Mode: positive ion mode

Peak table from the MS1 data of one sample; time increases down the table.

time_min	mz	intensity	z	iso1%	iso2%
15.94	754.718	1.1e1	-	-	-
15.95	616.580	5.1e1	-	-	-
15.95	619.605	4.1e1	-	-	-
15.95	549.523	3.3e1	-	-	-
15.95	138.981	1.5e1	-	-	-
15.95	500.527	1.3e1	-	-	-
15.95	928.255	1.3e1	-	-	-
15.95	124.092	1.2e1	-	-	-
15.96	664.667	4.1e1	-	-	-
15.96	595.597	3.9e1	-	-	-
15.96	614.568	3.7e1	-	-	-
15.96	546.505	3.4e1	-	-	-
15.96	637.636	3.2e1	-	-	-
15.96	670.631	3.0e1	-	-	-
15.96	692.705	2.6e1	-	-	-
15.96	165.996	2.0e1	-	-	-
15.97	538.546	5.3e1	-	-	-
15.97	589.549	3.1e1	-	-	-
15.97	656.615	2.8e1	-	-	-
15.97	401.296	2.4e1	-	-	-
15.97	629.595	2.1e1	-	-	-
15.97	640.580	2.0e1	-	-	-
15.97	101.510	1.4e1	-	-	-
15.97	519.467	1.1e1	-	-	-
15.97	102.095	1.1e1	-	-	-
15.97	662.667	4.9e1	-	-	-
15.97	605.593	3.5e1	-	-	-
15.97	700.666	3.4e1	-	-	-
15.97	661.647	2.7e1	-	-	-
15.97	480.448	1.6e1	-	-	-
15.98	540.552	4.9e1	-	-	-
15.98	591.572	4.6e1	-	-	-
15.98	567.574	4.1e1	-	-	-
15.98	496.493	3.1e1	-	-	-
15.98	704.721	2.9e1	-	-	-
15.98	494.476	2.5e1	-	-	-
15.98	687.662	2.1e1	-	-	-
15.99	637.652	3.8e1	-	-	-
15.99	581.596	3.8e1	-	-	-
15.99	565.547	3.8e1	-	-	-
15.99	617.587	3.4e1	-	-	-
15.99	642.598	3.3e1	-	-	-
15.99	145.959	2.6e1	-	-	-
15.99	702.708	2.4e1	-	-	-
15.99	542.578	2.0e1	-	-	-
15.99	102.130	1.7e1	-	-	-
15.99	693.702	1.3e1	-	-	-
16.00	617.434	2.3e1	-	-	-
16.00	599.410	2.2e1	-	-	-
16.00	625.661	2.2e1	-	-	-
16.00	250.180	1.6e1	-	-	-
16.00	667.701	1.5e1	-	-	-
16.00	486.506	1.2e1	-	-	-
16.00	500.518	1.0e1	-	-	-
16.00	745.720	9.0e0	-	-	-
16.01	636.640	4.9e1	-	-	-
16.01	646.635	4.3e1	-	-	-
16.01	508.487	2.6e1	-	-	-
16.01	514.534	1.9e1	-	-	-
16.01	698.657	1.8e1	-	-	-
16.01	601.416	1.5e1	-	-	-
16.01	105.960	1.1e1	-	-	-
16.02	367.290	3.4e1	-	-	-
16.02	600.559	3.2e1	-	-	-
16.02	541.567	2.1e1	-	-	-
16.02	528.426	1.8e1	-	-	-
16.02	702.552	1.5e1	-	-	-
16.02	529.428	1.4e1	-	-	-
16.02	536.524	5.0e1	-	-	-
16.02	647.632	3.4e1	-	-	-
16.02	563.540	3.0e1	-	-	-
16.02	508.495	2.7e1	-	-	-
16.02	626.652	2.5e1	-	-	-
16.02	506.470	2.5e1	-	-	-
16.02	702.691	2.4e1	-	-	-
16.02	273.176	1.1e1	-	-	-
16.02	711.689	1.0e1	-	-	-
16.03	630.593	5.0e1	-	-	-
16.03	671.629	2.1e1	-	-	-
16.03	527.537	1.9e1	-	-	-
16.03	349.282	1.2e1	-	-	-
16.04	688.673	3.8e1	-	-	-
16.04	658.630	3.6e1	-	-	-
16.04	217.114	2.3e1	-	-	-
16.04	525.514	2.3e1	-	-	-
16.04	702.538	1.4e1	-	-	-
16.04	102.091	1.2e1	-	-	-
16.05	579.576	4.0e1	-	-	-
16.05	560.517	3.6e1	-	-	-
16.05	672.638	3.0e1	-	-	-
16.05	571.491	2.4e1	-	-	-
16.05	612.545	2.3e1	-	-	-
16.05	643.607	2.1e1	-	-	-
16.05	528.557	1.6e1	-	-	-
16.05	170.100	1.3e1	-	-	-
16.05	466.432	1.2e1	-	-	-
16.06	186.985	2.7e1	-	-	-
16.06	629.564	2.5e1	-	-	-
16.06	927.254	2.1e1	-	-	-
16.06	112.090	2.0e1	-	-	-
16.06	407.340	1.9e1	-	-	-
16.06	547.509	1.9e1	-	-	-
16.06	509.478	1.9e1	-	-	-
16.06	739.697	9.1e0	-	-	-
16.07	636.653	5.0e1	-	-	-
16.07	652.672	4.1e1	-	-	-
16.07	548.520	3.8e1	-	-	-
16.07	243.887	3.8e1	-	-	-
16.07	555.573	3.1e1	-	-	-
16.07	655.603	2.3e1	-	-	-
16.07	136.026	1.9e1	-	-	-
16.07	504.452	1.6e1	-	-	-
16.08	538.543	5.3e1	-	-	-
16.08	534.507	3.8e1	-	-	-
16.08	531.472	1.4e1	-	-	-
16.08	676.678	4.5e1	-	-	-
16.08	567.581	3.8e1	-	-	-
16.08	561.526	2.3e1	-	-	-
16.08	598.521	2.2e1	-	-	-
16.08	339.350	1.9e1	-	-	-
16.09	616.583	5.4e1	-	-	-
16.09	633.617	3.8e1	-	-	-
16.09	525.525	2.7e1	-	-	-
16.09	673.636	2.4e1	-	-	-
16.09	519.464	1.8e1	-	-	-
16.09	473.356	1.8e1	-	-	-
16.09	727.706	1.0e1	-	-	-
16.10	602.568	4.9e1	-	-	-
16.10	660.653	4.5e1	-	-	-
16.10	678.682	4.3e1	-	-	-
16.10	663.655	3.3e1	-	-	-
16.10	641.591	2.7e1	-	-	-
16.10	498.499	2.4e1	-	-	-
16.10	284.307	1.9e1	-	-	-
16.10	597.625	1.7e1	-	-	-
16.10	407.347	1.7e1	-	-	-
16.11	662.667	4.4e1	-	-	-
16.11	664.682	4.3e1	-	-	-
16.11	658.619	4.0e1	-	-	-
16.11	617.578	3.6e1	-	-	-
16.11	645.611	3.5e1	-	-	-
16.11	597.612	2.7e1	-	-	-
16.11	575.532	2.6e1	-	-	-
16.11	556.572	2.4e1	-	-	-
16.11	718.714	2.3e1	-	-	-
16.11	384.345	2.1e1	-	-	-
16.11	694.723	2.0e1	-	-	-
16.11	487.367	1.9e1	-	-	-
16.11	511.498	1.7e1	-	-	-
16.11	518.472	1.5e1	-	-	-
16.12	650.658	5.1e1	-	-	-
16.12	145.963	2.8e1	-	-	-
16.12	313.241	2.6e1	-	-	-
16.12	559.500	2.1e1	-	-	-
16.12	640.674	2.1e1	-	-	-
16.13	605.581	4.8e1	-	-	-
16.13	674.656	4.8e1	-	-	-
16.13	628.578	3.8e1	-	-	-
16.13	692.697	3.4e1	-	-	-
16.13	182.197	3.2e1	-	-	-
16.13	657.595	3.2e1	-	-	-
16.13	669.602	2.0e1	-	-	-
16.13	495.468	1.6e1	-	-	-
16.13	539.540	3.7e1	-	-	-
16.13	142.992	2.1e1	-	-	-
16.13	750.536	1.4e1	-	-	-
16.13	543.470	1.0e1	-	-	-
16.14	577.550	4.4e1	-	-	-
16.14	684.639	3.5e1	-	-	-
16.14	589.547	3.0e1	-	-	-
16.14	642.588	2.6e1	-	-	-
16.14	572.504	2.6e1	-	-	-
16.14	542.573	2.3e1	-	-	-
16.14	703.681	2.2e1	-	-	-
16.14	708.725	1.9e1	-	-	-
16.14	102.133	1.8e1	-	-	-
16.14	741.694	1.5e1	-	-	-
16.14	928.269	1.3e1	-	-	-
16.15	581.587	4.3e1	-	-	-
16.15	574.536	4.1e1	-	-	-
16.15	536.515	3.9e1	-	-	-
16.15	534.507	3.8e1	-	-	-
16.15	537.523	3.2e1	-	-	-
16.15	586.535	3.1e1	-	-	-
16.15	520.481	2.2e1	-	-	-
16.15	724.688	1.5e1	-	-	-
16.16	662.659	5.3e1	-	-	-
16.16	630.606	4.6e1	-	-	-
16.16	633.603	4.3e1	-	-	-
16.16	551.538	3.7e1	-	-	-
16.16	598.629	3.0e1	-	-	-
16.16	663.475	2.8e1	-	-	-
16.16	525.519	2.1e1	-	-	-
16.16	627.574	2.1e1	-	-	-
16.16	519.472	1.8e1	-	-	-
16.16	499.505	1.5e1	-	-	-
16.17	649.645	3.5e1	-	-	-
16.17	561.512	3.1e1	-	-	-
16.17	546.508	2.4e1	-	-	-
16.17	532.488	2.3e1	-	-	-
16.17	653.685	2.2e1	-	-	-
16.17	385.296	2.1e1	-	-	-
16.18	644.619	4.0e1	-	-	-
16.18	675.656	3.2e1	-	-	-
16.18	140.999	3.1e1	-	-	-
16.18	585.518	2.5e1	-	-	-
16.18	639.671	2.2e1	-	-	-
16.19	658.625	4.1e1	-	-	-
16.19	621.612	4.1e1	-	-	-
16.19	643.604	3.5e1	-	-	-
16.19	413.279	3.1e1	-	-	-
16.19	603.561	3.1e1	-	-	-
16.19	587.533	3.0e1	-	-	-
16.19	611.631	2.5e1	-	-	-
16.19	699.653	2.0e1	-	-	-
16.19	624.647	5.1e1	-	-	-
16.19	562.536	4.9e1	-	-	-
16.19	663.666	3.4e1	-	-	-
16.19	615.547	3.0e1	-	-	-
16.19	716.713	2.5e1	-	-	-
16.19	708.641	2.4e1	-	-	-
16.20	618.591	5.0e1	-	-	-
16.20	621.624	3.5e1	-	-	-
16.20	583.600	3.3e1	-	-	-
16.20	614.571	3.1e1	-	-	-
16.20	553.558	3.1e1	-	-	-
16.20	567.571	2.9e1	-	-	-
16.20	673.634	2.7e1	-	-	-
16.20	712.651	2.5e1	-	-	-
16.20	569.600	2.1e1	-	-	-
16.20	445.326	1.9e1	-	-	-
16.20	393.303	1.7e1	-	-	-
16.20	770.727	1.6e1	-	-	-
16.20	513.521	1.5e1	-	-	-
16.21	579.564	4.2e1	-	-	-
16.21	569.591	3.5e1	-	-	-
16.21	243.890	3.2e1	-	-	-
16.21	459.340	1.6e1	-	-	-
16.22	605.585	4.5e1	-	-	-
16.22	588.552	4.3e1	-	-	-
16.22	182.193	4.2e1	-	-	-
16.22	628.586	4.0e1	-	-	-
16.22	589.555	3.2e1	-	-	-
16.22	670.634	2.9e1	-	-	-
16.22	626.577	2.7e1	-	-	-
16.22	704.702	2.6e1	-	-	-
16.22	643.583	2.6e1	-	-	-
16.22	671.633	2.3e1	-	-	-
16.22	486.513	1.5e1	-	-	-
16.22	700.576	1.3e1	-	-	-
16.22	716.214	1.1e1	-	-	-
16.23	549.518	3.4e1	-	-	-
16.23	547.496	2.6e1	-	-	-
16.24	536.518	4.6e1	-	-	-
16.24	184.992	4.4e1	-	-	-
16.24	572.488	2.8e1	-	-	-
16.24	601.553	2.6e1	-	-	-
16.24	429.316	2.5e1	-	-	-
16.24	598.641	2.4e1	-	-	-
16.24	521.489	1.7e1	-	-	-
16.24	509.483	1.7e1	-	-	-
16.24	391.294	1.7e1	-	-	-
16.24	514.529	1.7e1	-	-	-
16.24	633.615	3.5e1	-	-	-
16.24	145.958	3.3e1	-	-	-
16.24	508.487	3.1e1	-	-	-
16.24	537.534	2.8e1	-	-	-
16.24	498.507	2.8e1	-	-	-
16.24	313.238	2.6e1	-	-	-
16.24	928.247	1.6e1	-	-	-
16.24	544.486	1.5e1	-	-	-
16.25	579.574	4.5e1	-	-	-
16.25	685.642	2.8e1	-	-	-
16.25	689.665	2.7e1	-	-	-
16.25	746.752	1.7e1	-	-	-
16.25	112.517	1.6e1	-	-	-
16.26	609.621	4.1e1	-	-	-
16.26	617.583	3.8e1	-	-	-
16.26	647.629	3.7e1	-	-	-
16.26	537.524	2.9e1	-	-	-
16.26	243.885	2.2e1	-	-	-
16.26	511.503	1.9e1	-	-	-
16.26	335.285	1.6e1	-	-	-
16.26	495.337	1.5e1	-	-	-
16.26	453.795	1.2e1	-	-	-
16.27	666.679	4.5e1	-	-	-
16.27	621.613	4.1e1	-	-	-
16.27	584.504	1.6e1	-	-	-
16.27	149.026	1.1e1	-	-	-
16.28	664.657	4.8e1	-	-	-
16.28	357.270	3.2e1	-	-	-
16.28	563.530	3.2e1	-	-	-
16.28	535.500	2.4e1	-	-	-
16.28	102.073	9.9e0	-	-	-
16.29	607.592	4.5e1	-	-	-
16.29	103.959	3.0e1	-	-	-
16.29	525.515	2.5e1	-	-	-
16.29	494.484	2.0e1	-	-	-
16.29	136.025	2.0e1	-	-	-
16.29	518.473	2.0e1	-	-	-
16.29	440.363	1.8e1	-	-	-
16.29	273.173	1.7e1	-	-	-
16.29	506.473	1.6e1	-	-	-
16.29	142.991	1.0e1	-	-	-
16.30	652.673	4.7e1	-	-	-
16.30	401.292	3.3e1	-	-	-
16.30	710.675	2.1e1	-	-	-
16.30	705.550	2.0e1	-	-	-
16.30	407.331	1.7e1	-	-	-
16.30	470.475	1.3e1	-	-	-
16.30	674.662	4.2e1	-	-	-
16.30	588.557	3.8e1	-	-	-
16.30	143.964	3.6e1	-	-	-
16.30	526.539	3.4e1	-	-	-
16.30	643.596	3.3e1	-	-	-
16.30	670.640	2.8e1	-	-	-
16.30	182.965	2.0e1	-	-	-
16.30	545.492	2.0e1	-	-	-
16.30	742.717	1.5e1	-	-	-
16.30	223.994	1.4e1	-	-	-
16.30	716.230	1.2e1	-	-	-
16.30	637.405	1.1e1	-	-	-
16.30	170.103	1.1e1	-	-	-
16.31	702.683	3.2e1	-	-	-
16.31	606.292	2.9e1	-	-	-
16.31	141.000	2.7e1	-	-	-
16.31	391.287	1.4e1	-	-	-
16.31	149.031	1.2e1	-	-	-
16.32	533.479	2.3e1	-	-	-
16.33	624.642	4.6e1	-	-	-
16.33	581.588	4.4e1	-	-	-
16.33	593.586	4.3e1	-	-	-
16.33	146.984	4.1e1	-	-	-
16.33	672.634	3.5e1	-	-	-
16.33	608.294	3.1e1	-	-	-
16.33	587.528	2.8e1	-	-	-
16.33	691.697	2.8e1	-	-	-
16.33	391.299	2.4e1	-	-	-
16.33	556.476	2.2e1	-	-	-
16.33	621.417	2.1e1	-	-	-
16.33	482.470	2.0e1	-	-	-
16.33	112.088	1.9e1	-	-	-
16.33	740.700	1.5e1	-	-	-
16.34	676.661	4.8e1	-	-	-
16.34	678.679	4.5e1	-	-	-
16.34	556.587	2.4e1	-	-	-
16.34	728.700	2.0e1	-	-	-
16.34	384.343	1.7e1	-	-	-
16.34	105.955	1.2e1	-	-	-
16.35	603.566	3.9e1	-	-	-
16.35	579.567	3.9e1	-	-	-
16.35	671.616	2.9e1	-	-	-
16.35	526.532	2.7e1	-	-	-
16.35	716.702	2.6e1	-	-	-
16.35	627.567	2.4e1	-	-	-
16.35	555.564	2.2e1	-	-	-
16.35	613.548	2.2e1	-	-	-
16.35	702.551	2.1e1	-	-	-
16.35	355.283	2.0e1	-	-	-
16.35	468.399	1.5e1	-	-	-
16.35	655.605	1.4e1	-	-	-
16.35	607.591	4.3e1	-	-	-
16.35	649.635	4.1e1	-	-	-
16.35	623.626	4.1e1	-	-	-
16.35	534.511	3.9e1	-	-	-
16.35	553.545	2.9e1	-	-	-
16.35	485.379	2.3e1	-	-	-
16.35	730.715	1.9e1	-	-	-
16.35	484.388	1.9e1	-	-	-
16.36	182.192	4.6e1	-	-	-
16.36	614.554	3.9e1	-	-	-
16.36	643.600	2.9e1	-	-	-
16.36	597.622	2.5e1	-	-	-
16.36	694.720	2.2e1	-	-	-
16.36	598.529	2.2e1	-	-	-
16.36	341.277	2.0e1	-	-	-
16.36	494.477	1.6e1	-	-	-
16.36	112.519	1.6e1	-	-	-
16.36	519.468	1.6e1	-	-	-
16.36	625.551	1.6e1	-	-	-
16.37	522.507	3.6e1	-	-	-
16.37	670.616	3.5e1	-	-	-
16.37	569.596	2.9e1	-	-	-
16.37	385.299	2.8e1	-	-	-
16.38	664.669	4.8e1	-	-	-
16.38	630.594	4.7e1	-	-	-
16.38	635.630	4.7e1	-	-	-
16.38	605.582	4.5e1	-	-	-
16.38	548.521	3.6e1	-	-	-
16.38	520.489	2.9e1	-	-	-
16.38	687.652	2.7e1	-	-	-
16.38	673.654	2.3e1	-	-	-
16.38	147.936	1.0e1	-	-	-
16.39	406.339	5.0e1	-	-	-
16.39	524.520	4.5e1	-	-	-
16.39	631.593	4.0e1	-	-	-
16.39	539.537	2.8e1	-	-	-
16.39	556.581	2.4e1	-	-	-
16.40	591.577	4.8e1	-	-	-
16.40	630.605	4.3e1	-	-	-
